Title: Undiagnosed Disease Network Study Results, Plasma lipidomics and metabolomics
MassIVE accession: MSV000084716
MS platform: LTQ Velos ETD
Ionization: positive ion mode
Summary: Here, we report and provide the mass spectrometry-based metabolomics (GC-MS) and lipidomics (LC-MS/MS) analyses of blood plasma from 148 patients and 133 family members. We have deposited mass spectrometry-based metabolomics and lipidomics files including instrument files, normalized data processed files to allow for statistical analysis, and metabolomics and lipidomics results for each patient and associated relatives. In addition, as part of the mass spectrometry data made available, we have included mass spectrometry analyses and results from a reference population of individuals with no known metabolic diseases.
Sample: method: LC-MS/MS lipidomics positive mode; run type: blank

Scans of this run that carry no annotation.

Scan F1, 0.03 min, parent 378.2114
strong (>30%): 361.1884 360.1979 248.1445 157.0377 141.1397 115.0300 113.0736 111.0797 101.0290 99.0384 97.0521
medium (5-30%): 327.1872 137.0898 123.1074

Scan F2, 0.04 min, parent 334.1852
strong (>30%): 317.1465 316.1804 171.0281 115.0861 97.1029
medium (5-30%): 299.1777 204.1569 169.1345 167.1124 157.0715 149.0567 111.0769 109.0746 99.1017

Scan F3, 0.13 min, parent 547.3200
strong (>30%): 547.3142 530.3635 529.3687 528.6524 417.2148
medium (5-30%): 512.3723 503.3539 489.3281 487.2982 459.2726 449.2083 427.1548 361.4048 286.1717

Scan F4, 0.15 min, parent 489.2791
strong (>30%): 480.7859 472.1985 471.2446
medium (5-30%): 470.2050 454.1958 453.1968 431.3516 415.3565 401.1005 391.0237 369.1537 359.2781 329.1868 255.2221

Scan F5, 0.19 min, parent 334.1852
strong (>30%): 317.1511 316.2782
medium (5-30%): 171.0777 169.1664 167.1316 157.1232 149.1223 115.1501 113.0799 110.9740 109.0242 101.1112 99.0977 97.1228

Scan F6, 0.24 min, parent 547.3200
strong (>30%): 547.3271 530.3420 529.3750 528.6884 417.3491
medium (5-30%): 538.6311 512.3509 489.2349 487.2426 459.3484 449.0160 427.1912 415.2194 343.2451

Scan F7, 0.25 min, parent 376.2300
strong (>30%): 359.1826 341.0807 157.0627 99.0332
medium (5-30%): 358.3922 331.1715 313.2259 299.1708 169.1107 141.1402 115.0833 113.0543 111.0814
weak (<5%): 171.1516

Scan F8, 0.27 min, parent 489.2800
strong (>30%): 489.2826 480.7790 472.2181 471.2352
medium (5-30%): 454.2240 431.2690 429.1555 401.0564 391.0184 369.1884 359.2527 357.1931 285.0603 271.1113

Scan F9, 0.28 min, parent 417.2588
strong (>30%): 401.2068
medium (5-30%): 383.1765 373.1942 355.2755 341.2846 157.1488 123.1195 113.0195 111.1137 99.0573 97.1050
weak (<5%): 343.1526 169.0778 95.0054

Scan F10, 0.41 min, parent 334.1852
strong (>30%): 317.1389 316.2672 101.1244
medium (5-30%): 299.1972 171.1630 169.0576 167.0943 157.0771 149.1439 123.1300 115.0556 112.9818 111.1233 97.0729

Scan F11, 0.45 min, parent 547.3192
strong (>30%): 530.3055 529.4336 528.8030 512.3351 489.2256 487.2089 459.1111 449.1346 417.2043
medium (5-30%): 538.6233 503.2827 471.3579 427.1482 415.3549

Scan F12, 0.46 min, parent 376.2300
strong (>30%): 359.1645 341.1678 157.0945 99.0574
medium (5-30%): 358.3773 331.2529 316.1853 313.2140 299.1402 171.1669 169.1976 123.1286 113.0706 111.0863

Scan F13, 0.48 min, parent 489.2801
strong (>30%): 480.7627 472.2024 471.2271
medium (5-30%): 454.2658 453.4138 443.3638 431.1428 429.1764 415.2051 401.1766 391.0854 369.1229 359.1689 297.2026

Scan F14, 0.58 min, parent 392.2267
strong (>30%): 375.1642 374.2628 357.1520 99.0170
medium (5-30%): 373.3375 356.2843 341.1794 329.1720 157.0532 127.0635 115.0317 113.0230 111.0580 97.0460

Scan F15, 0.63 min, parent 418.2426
strong (>30%): 402.1695 401.2242
medium (5-30%): 384.2345 383.2445 375.1810 374.4019 373.4102 361.2585 359.2554 345.2101 321.2086 319.1733 293.2384 275.0635

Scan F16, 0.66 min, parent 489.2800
strong (>30%): 480.8505 472.3650 471.2188 454.3980
medium (5-30%): 453.3053 443.3428 431.3814 429.0244 427.3302 401.3052 391.1342 369.1313 359.1286 123.0394

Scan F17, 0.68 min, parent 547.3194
strong (>30%): 530.2804 529.4191 528.7535 512.3422 489.2361 487.2595 417.2729
medium (5-30%): 503.3007 502.4249 501.3474 471.2310 459.2827 449.1369 433.0447

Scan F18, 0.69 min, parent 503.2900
strong (>30%): 264.2682 133.0860 123.0414
medium (5-30%): 280.2619 265.2719 255.1207 223.0976 181.0813 137.0574 123.0797 121.1006 113.0590 99.0436 97.0643

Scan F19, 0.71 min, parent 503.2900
strong (>30%): 486.2350 485.2464 468.3351 405.0591
medium (5-30%): 494.7985 458.6691 445.2465 443.2545 415.0877 383.2589 373.1850 327.2395 265.2233 264.3059

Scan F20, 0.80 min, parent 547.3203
strong (>30%): 530.3917 529.3915 528.6695 417.2820
medium (5-30%): 512.3163 489.2018 487.1829 485.3784 471.3056 459.3507 449.0759 427.1825 357.1663 303.3030

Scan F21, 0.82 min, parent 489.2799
strong (>30%): 489.2767 480.8338 472.2352 471.2320
medium (5-30%): 454.2094 453.2701 445.0839 443.3457 431.2316 429.1786 426.2632 401.1958 391.1358 359.3197

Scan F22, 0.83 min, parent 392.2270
strong (>30%): 392.2321 375.1927 374.3519
medium (5-30%): 373.4607 357.3183 329.1453 280.2722 262.2212 157.0472 115.1271 113.0757 111.1059 99.0769 97.0280

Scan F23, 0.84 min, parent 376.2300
strong (>30%): 359.1999 341.0905 156.9989 99.0352
medium (5-30%): 331.1772 299.2952 246.2607 169.1398 141.0655 123.0674 115.0229 113.1489 111.1210 97.0686

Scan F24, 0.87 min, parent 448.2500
strong (>30%): 431.2408 430.5009 318.1967
medium (5-30%): 429.6811 413.1388 371.1234 169.0172 157.1295 141.1401 123.0976 115.1132 113.0699 109.0974 99.0649

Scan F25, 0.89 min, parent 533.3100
strong (>30%): 524.7710 516.2066 515.1790 498.3214 473.2831 403.2394
medium (5-30%): 521.8866 497.4380 475.3779 445.3613 435.0332 401.1626 343.2106 329.2416

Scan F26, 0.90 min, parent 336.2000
strong (>30%): 318.2073 318.1744 300.1938 222.1476 204.1385 164.1068 138.0912 135.1211 131.0681 123.0799 97.0645
medium (5-30%): 237.0581 154.0921 109.0646

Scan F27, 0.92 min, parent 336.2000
strong (>30%): 319.1967 318.2464
medium (5-30%): 327.1129 300.1661 291.2281 290.2794 278.1596 276.1775 248.2030 222.1420 131.0948 123.1375 99.1265 97.1313

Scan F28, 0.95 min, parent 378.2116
strong (>30%): 361.2679 360.2334 343.2407 248.1899 157.1887 141.0816 123.1580 115.1386 113.1170 111.0899 99.0733 97.1360
medium (5-30%): 137.1359 101.1234

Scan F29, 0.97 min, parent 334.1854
strong (>30%): 317.1668 316.2287 97.1095
medium (5-30%): 299.2682 171.1158 169.0693 157.0891 149.0545 131.0765 115.1408 113.0918 109.0853 101.0287 99.1135

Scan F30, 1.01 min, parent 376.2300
strong (>30%): 359.1341 341.1417 156.9970 99.0579
medium (5-30%): 358.2810 331.2047 313.2799 299.1311 169.0975 123.1341 115.0516 113.0827 111.0615 97.0895

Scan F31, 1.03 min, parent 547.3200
strong (>30%): 530.4142 529.3844 528.6242 512.3414 487.2772 417.2749
medium (5-30%): 515.3589 511.2616 503.2304 489.2861 471.2672 459.2788 449.1230 427.3114

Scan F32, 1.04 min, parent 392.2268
strong (>30%): 375.2245 374.2741 357.2705 113.1463
medium (5-30%): 341.1523 329.2944 171.1769 157.1537 127.1266 123.1156 115.1536 111.0528 99.1153 97.1211

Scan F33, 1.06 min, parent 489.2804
strong (>30%): 480.8304 472.2697 471.2729
medium (5-30%): 454.2496 453.3835 445.2719 429.2145 426.3443 413.2372 401.2724 391.0349 369.1843 359.2033 299.1203

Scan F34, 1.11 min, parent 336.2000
strong (>30%): 336.1975 319.1800 318.1672
medium (5-30%): 308.1815 301.1398 294.2372 290.1420 285.0634 278.2152 276.1520 248.2939 222.1997 101.0958 97.0653

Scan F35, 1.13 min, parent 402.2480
strong (>30%): 386.2312 385.2966
medium (5-30%): 384.4717 367.3357 357.2942 343.3356 329.1531 325.2921 315.2818 305.1560 283.2979 271.1748 197.2014 123.0632

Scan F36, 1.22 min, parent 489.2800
strong (>30%): 489.2730 480.8568 472.2078 471.3044
medium (5-30%): 470.4139 454.2516 453.3921 431.2790 429.2033 412.3144 401.2120 391.1161 369.1884 359.2253

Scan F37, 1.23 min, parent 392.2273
strong (>30%): 375.1871 374.3050
medium (5-30%): 357.3297 341.2561 332.2672 157.1582 149.0686 141.0480 123.1576 115.1544 113.0662 111.1363 101.1354 99.0936

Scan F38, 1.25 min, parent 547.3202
strong (>30%): 530.2563 529.4210 528.7475 489.3679 487.2196 449.2178 417.1765
medium (5-30%): 512.2897 485.4233 473.2849 471.3112 459.2993 443.1757 427.1812

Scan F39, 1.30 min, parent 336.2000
strong (>30%): 336.1981 318.2293
medium (5-30%): 319.2451 301.2347 292.2009 291.2843 290.3208 278.1720 276.2190 248.2156 222.0835 123.1426 115.0499 101.0884

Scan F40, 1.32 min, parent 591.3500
strong (>30%): 574.3768 573.3412
medium (5-30%): 582.5545 556.3167 547.4277 533.3857 531.3041 529.3386 515.3912 503.2224 493.1599 461.3011 401.3383 361.3128

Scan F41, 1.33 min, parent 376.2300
strong (>30%): 359.2253 341.2178 157.0571 99.0784
medium (5-30%): 299.1067 171.1449 169.0778 141.0438 123.1105 115.1236 113.0817 111.0017 97.1244
weak (<5%): 127.1424

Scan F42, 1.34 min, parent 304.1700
strong (>30%): 215.1276 113.0594 99.0436
medium (5-30%): 287.1479 269.1025 185.1163 169.0862 167.1064 159.0649 141.0543 127.0751 115.0749 111.0800 97.0643

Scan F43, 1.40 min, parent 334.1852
strong (>30%): 317.1896 316.2541
medium (5-30%): 299.0323 171.0902 169.1073 167.1495 157.1132 149.1005 123.1125 115.1506 113.0744 109.1384 101.0711 99.1293

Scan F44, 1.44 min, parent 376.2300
strong (>30%): 359.1894 341.1266 157.0423 99.0513
medium (5-30%): 358.3912 313.2141 301.1987 299.0243 169.0855 115.0491 113.0645 111.0490 97.0535
weak (<5%): 109.0984

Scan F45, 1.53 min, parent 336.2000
strong (>30%): 319.2435 318.2639
medium (5-30%): 317.3924 301.1448 300.3152 278.2562 276.1870 248.1707 222.1993 169.1320 164.1750 131.0661 123.1231 97.1198

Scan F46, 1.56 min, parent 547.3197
strong (>30%): 530.2820 529.3643 528.6258 512.3652 487.3475 417.2047
medium (5-30%): 503.2497 489.3627 473.2666 470.4116 459.3387 449.0818 427.1634 415.3081

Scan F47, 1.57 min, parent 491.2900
strong (>30%): 474.3338 473.2508
medium (5-30%): 456.3057 455.4187 447.4150 433.2921 431.3425 417.2387 403.2223 393.1005 389.2370 371.2761 361.2384 251.1110

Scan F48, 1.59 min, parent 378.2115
strong (>30%): 361.1522 360.2048 157.0778 115.1561 113.0581 99.0703 97.0683
medium (5-30%): 343.1794 318.1513 248.1994 142.1456 141.1337 123.0969 101.1138

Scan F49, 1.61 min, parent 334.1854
strong (>30%): 317.2208 316.2617
medium (5-30%): 298.9873 171.1046 169.1484 167.1639 157.1553 149.1675 141.1537 131.1249 115.1376 113.0375 101.0376 99.1259

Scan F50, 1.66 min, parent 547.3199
strong (>30%): 530.3098 529.4186 528.6671 417.2748
medium (5-30%): 538.4865 512.3964 503.4228 501.5043 489.4368 487.3105 459.3202 449.1193 433.0580 427.2433

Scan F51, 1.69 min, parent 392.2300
strong (>30%): 392.2278 375.1988 374.2763 357.0462
medium (5-30%): 373.4171 329.2348 157.0591 123.0517 115.0604 113.0798 111.0504 109.0537 99.1332 97.1362

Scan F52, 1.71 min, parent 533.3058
strong (>30%): 524.8152 516.2208 515.2090 498.2974
medium (5-30%): 521.8828 497.3694 489.3007 475.2212 473.1465 435.0745 413.2275 403.3143 345.1522 271.1537

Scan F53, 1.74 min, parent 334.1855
strong (>30%): 317.2047 316.2569 171.1084 97.1208
medium (5-30%): 299.1522 257.1045 169.1833 167.1199 157.1169 149.0653 115.0679 113.0343 101.1321 99.1203

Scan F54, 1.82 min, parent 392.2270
strong (>30%): 375.1764 374.2832 357.1646
medium (5-30%): 341.2061 329.2909 262.2346 157.0278 127.1131 123.0531 115.1544 113.0203 111.0640 109.1204 97.0727

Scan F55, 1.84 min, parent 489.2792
strong (>30%): 489.2854 480.7976 472.2090 471.3239
medium (5-30%): 470.4425 454.2834 445.4384 431.2346 429.2721 401.1920 391.1723 369.1760 359.2998 357.1975

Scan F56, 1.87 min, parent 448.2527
strong (>30%): 431.2086 430.1448 413.2811 318.1210
medium (5-30%): 169.0583 157.1210 141.0386 123.0884 115.1254 113.1304 111.0193 109.1086 99.0724 97.0990

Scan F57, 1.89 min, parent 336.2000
strong (>30%): 319.1349 318.2413
medium (5-30%): 290.3003 278.1846 276.1317 248.1850 222.2211 206.1102 164.0985 157.0782 115.0536 111.1024 101.0496 99.0456

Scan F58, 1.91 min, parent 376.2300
strong (>30%): 359.1722 341.1683 157.0210 99.0637
medium (5-30%): 376.2343 358.3954 331.2414 316.1176 299.1577 169.0925 141.0564 123.0792 113.1077 111.0372

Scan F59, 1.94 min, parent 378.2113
strong (>30%): 361.1501 360.1835 248.1861 123.1167 115.0663 113.0804 99.1067 97.0555
medium (5-30%): 343.2015 157.1104 141.1530 111.1460 109.0704 101.0633

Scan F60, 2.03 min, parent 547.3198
strong (>30%): 530.3098 529.4158 528.6672 417.2873
medium (5-30%): 536.4426 512.3542 511.5818 489.3228 487.2496 483.3082 471.3078 459.3013 449.1498 427.2938

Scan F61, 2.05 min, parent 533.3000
strong (>30%): 524.9407 516.3056 515.2738 473.3736 403.2204
medium (5-30%): 498.3748 497.5158 487.4100 475.3853 445.3723 435.1157 419.2877 413.2624 343.2141

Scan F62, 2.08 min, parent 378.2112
strong (>30%): 361.2188 360.2313 248.2013 157.0560 141.0784 115.0617 113.0514 99.0741
medium (5-30%): 359.4200 343.2036 342.3191 171.1815 137.1180 123.1496

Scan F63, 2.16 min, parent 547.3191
strong (>30%): 547.3171 530.3513 529.4040 417.2458
medium (5-30%): 528.6718 512.3917 502.7542 492.9813 489.3366 487.2521 459.3993 449.0492 427.2149 285.1773

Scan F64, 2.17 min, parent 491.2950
strong (>30%): 475.3316 474.4111 457.2763 432.2832 362.2218
medium (5-30%): 473.4383 456.5089 157.0654 141.1520 139.1829 123.0551 115.1182 113.0506 111.1405

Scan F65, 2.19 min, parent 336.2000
strong (>30%): 319.1510 318.2458
medium (5-30%): 301.2078 290.1827 276.3219 273.1835 248.1847 222.0125 157.1442 155.0232 131.0465 125.1580 113.1386 97.1033

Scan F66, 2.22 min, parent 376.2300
strong (>30%): 359.2047 358.4339 341.1530 157.0422 99.0730
medium (5-30%): 357.3630 331.1646 299.1267 215.0864 169.1115 123.0837 113.0629 111.0356 97.1248

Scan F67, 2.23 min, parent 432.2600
strong (>30%): 415.2527
medium (5-30%): 397.2739 369.2593 302.2130 113.0872
weak (<5%): 387.2763 381.2149 355.2666 171.1443 157.0985 127.1013 123.0386 111.0609 99.0550

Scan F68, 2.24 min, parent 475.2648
strong (>30%): 459.2538
medium (5-30%): 458.3663 457.4234 441.2708 399.2732 346.2204 215.0485 157.1040 123.1098 113.1000
weak (<5%): 425.3504 413.3351 169.1632 111.1040

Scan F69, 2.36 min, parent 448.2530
strong (>30%): 431.2302 430.3299 318.1410
medium (5-30%): 413.2369 371.1461 204.0993 169.0913 157.0877 141.1546 123.1647 115.0437 109.1408 99.0327 97.0692

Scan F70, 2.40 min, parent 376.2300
strong (>30%): 359.1774 341.2268 157.0378 99.0603
medium (5-30%): 358.2615 313.2440 299.1289 169.1647 141.0504 115.1541 113.1135 111.1035 109.0897 97.0533

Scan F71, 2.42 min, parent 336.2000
strong (>30%): 319.1718 318.2318
medium (5-30%): 300.2582 294.1899 290.1854 278.1201 276.1953 273.1076 248.2211 222.2737 123.1184 115.1275 109.1274 99.1370

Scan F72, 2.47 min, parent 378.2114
strong (>30%): 361.1884 360.2448 343.2061 248.1775 157.0176 142.0792 141.0934 123.0382 115.0945 113.1381 111.1057 101.1191 99.0277
medium (5-30%): 155.0678

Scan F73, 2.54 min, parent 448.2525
strong (>30%): 431.2493 413.2023 318.1990 169.0844
medium (5-30%): 301.2827 204.2062 157.0455 123.0681 115.0790 113.0777 111.0764 109.1394 99.1016 97.0731

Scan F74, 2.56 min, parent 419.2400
strong (>30%): 419.2437
medium (5-30%): 362.7780 359.2114 318.2590 275.1901 274.9454 266.1382 225.8878 166.9605 149.0202 123.0797 113.0597 98.0283 97.0651

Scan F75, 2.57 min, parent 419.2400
strong (>30%): 402.2070 401.3256 359.1548
medium (5-30%): 384.2483 383.2894 375.2820 373.4094 363.4339 361.1519 342.0098 331.2934 305.1972 275.2238 127.0965

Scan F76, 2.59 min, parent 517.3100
strong (>30%): 500.3096 499.3835 459.1871 457.1927 387.2148
medium (5-30%): 482.2907 481.3739 443.2456 441.3453 429.3310 385.2901 329.2909 271.1501 255.1708

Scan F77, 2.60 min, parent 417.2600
strong (>30%): 400.2433 399.2917 357.1901
medium (5-30%): 382.1884 381.3314 371.3944 359.2510 354.0808 335.1001 329.1316 327.2457 319.2039 289.1769 227.2141

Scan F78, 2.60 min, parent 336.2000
strong (>30%): 318.2094 278.1384 248.2049 222.1492 164.1065 131.0698 130.9249 127.9135 123.0804 109.9744 99.0437 97.0645 95.0849
medium (5-30%): 217.9839

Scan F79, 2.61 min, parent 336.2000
strong (>30%): 319.1470 318.2143
medium (5-30%): 301.2355 300.2180 278.1879 277.0464 276.1986 248.0741 222.2784 206.2134 204.1840 115.1262 112.9708 101.0703

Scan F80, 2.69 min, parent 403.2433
strong (>30%): 385.2321 384.2242 343.1578 283.2625 271.0942 255.1186 175.0343 164.9302 132.9872 123.0421 97.0644
medium (5-30%): 329.8270 158.9599 142.9484

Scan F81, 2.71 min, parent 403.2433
strong (>30%): 403.2379 385.2943
medium (5-30%): 386.2950 368.2298 359.1992 357.2144 345.1306 343.1429 329.2711 326.3018 321.1571 271.1473 255.0714 189.1481

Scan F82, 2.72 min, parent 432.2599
strong (>30%): 416.2284 415.2450
medium (5-30%): 397.0391 387.2119 375.2703 373.2013 351.1044 345.1767 333.2832 329.2504 322.9396 320.8871 319.1543 303.3190

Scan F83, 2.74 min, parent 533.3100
strong (>30%): 524.8221 516.2700 515.3596 473.3053 403.3190
medium (5-30%): 525.4255 521.8997 514.6752 489.2072 475.2449 445.3162 435.0741 387.2744 329.2169

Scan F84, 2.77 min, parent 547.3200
strong (>30%): 530.2762 529.0423 487.1975 417.1315
medium (5-30%): 512.2607 503.2859 489.3246 473.1321 459.2416 449.0668 345.0678 333.0753 303.1050 229.1885

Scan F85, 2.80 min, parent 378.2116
strong (>30%): 361.0849 360.2201 157.0935 141.0192 115.0088 113.0345 111.1134 99.0252 97.0855
medium (5-30%): 343.2063 318.0813 248.1642 123.1202 101.0913

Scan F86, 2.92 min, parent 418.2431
strong (>30%): 375.8011 361.2487 359.1508 314.9322 307.8335 305.1328 289.1978 232.2911 209.9580 123.0805 123.0415 113.0595 99.0435 97.0641

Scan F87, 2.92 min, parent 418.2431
strong (>30%): 402.2756 401.1935
medium (5-30%): 384.2332 383.3627 375.3498 373.3040 361.4023 359.2361 357.3188 342.2761 331.3112 321.1817 275.2047 123.1277

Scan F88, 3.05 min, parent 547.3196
strong (>30%): 530.2819 529.3544 528.6474 512.2671 487.2847 417.2081
medium (5-30%): 511.3163 501.2711 489.4244 471.2176 459.3637 449.1354 427.2282 373.2715

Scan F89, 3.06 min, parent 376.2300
strong (>30%): 359.1790 341.2197 157.0533 99.0410
medium (5-30%): 358.4334 331.1781 313.1892 169.1891 141.0650 123.0881 115.1403 113.0534 111.1499 97.0713

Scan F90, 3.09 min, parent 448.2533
strong (>30%): 431.2376 413.2424 318.2426
medium (5-30%): 385.2225 371.2890 204.1854 169.1105 157.1510 141.1060 123.0779 115.0827 113.1245 109.0968 97.0800

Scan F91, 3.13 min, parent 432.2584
strong (>30%): 416.2450 415.2331
medium (5-30%): 398.2033 397.3376 389.3345 387.3488 375.3533 373.1761 345.1927 335.1215 320.9975 319.2934 303.2888 141.1664
